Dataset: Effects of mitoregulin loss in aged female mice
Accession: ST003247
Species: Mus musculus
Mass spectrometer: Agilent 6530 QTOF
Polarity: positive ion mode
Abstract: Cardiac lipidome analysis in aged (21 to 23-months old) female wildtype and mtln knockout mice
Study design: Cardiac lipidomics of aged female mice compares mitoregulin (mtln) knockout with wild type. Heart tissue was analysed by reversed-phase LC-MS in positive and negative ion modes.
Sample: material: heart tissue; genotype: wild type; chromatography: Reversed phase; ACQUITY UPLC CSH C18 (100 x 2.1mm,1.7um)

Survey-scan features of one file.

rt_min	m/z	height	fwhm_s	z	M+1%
9.54	1212.032	8.7e3	6	1	100
9.54	1198.706	4.1e3	7	1	94
9.56	866.661	2.7e3	8	1	71
9.57	1262.047	1.0e4	6	1	86
9.57	744.647	3.4e3	6	1	58
9.58	1312.062	6.3e3	6	1	95
9.58	386.298	5.7e3	6	2	44
9.58	732.642	4.0e3	7	1	64
9.59	385.297	1.2e4	7	2	59
9.59	688.589	9.6e3	6	1	51
9.59	690.600	5.2e3	6	1	43
9.59	704.586	4.3e3	6	1	53
9.59	773.603	2.4e3	4	-	-
9.60	693.547	1.2e4	7	1	44
9.60	709.526	4.8e3	7	1	45
9.60	746.655	1.9e3	6	1	55
9.63	1288.064	5.2e3	6	1	97
9.63	1239.052	3.4e3	4	1	49
9.64	748.587	3.2e3	8	1	47
9.64	758.591	3.1e3	14	-	-
9.64	719.577	2.4e3	8	-	-
9.65	1264.063	5.1e3	12	1	85
9.65	868.678	3.8e3	10	1	61
9.66	774.605	4.5e3	7	1	52
9.66	1261.099	2.7e3	5	-	-
9.66	211.192	2.1e3	17	-	-
9.69	1237.101	7.6e3	7	1	90
9.69	837.667	1.9e3	4	-	-
9.70	816.689	6.8e3	7	-	-
9.70	131.162	5.3e3	124	-	-
9.70	632.538	5.2e3	7	-	-
9.70	832.657	4.3e3	7	1	65
9.70	1210.134	3.9e3	4	1	93
9.70	600.588	3.1e3	6	1	45
9.70	817.683	2.5e3	6	-	-
9.71	576.572	6.7e3	7	1	42
9.72	681.687	1.6e4	7	1	51
9.72	695.703	1.1e4	7	1	47
9.72	790.673	5.7e3	8	1	35
9.72	810.638	3.6e3	4	1	74
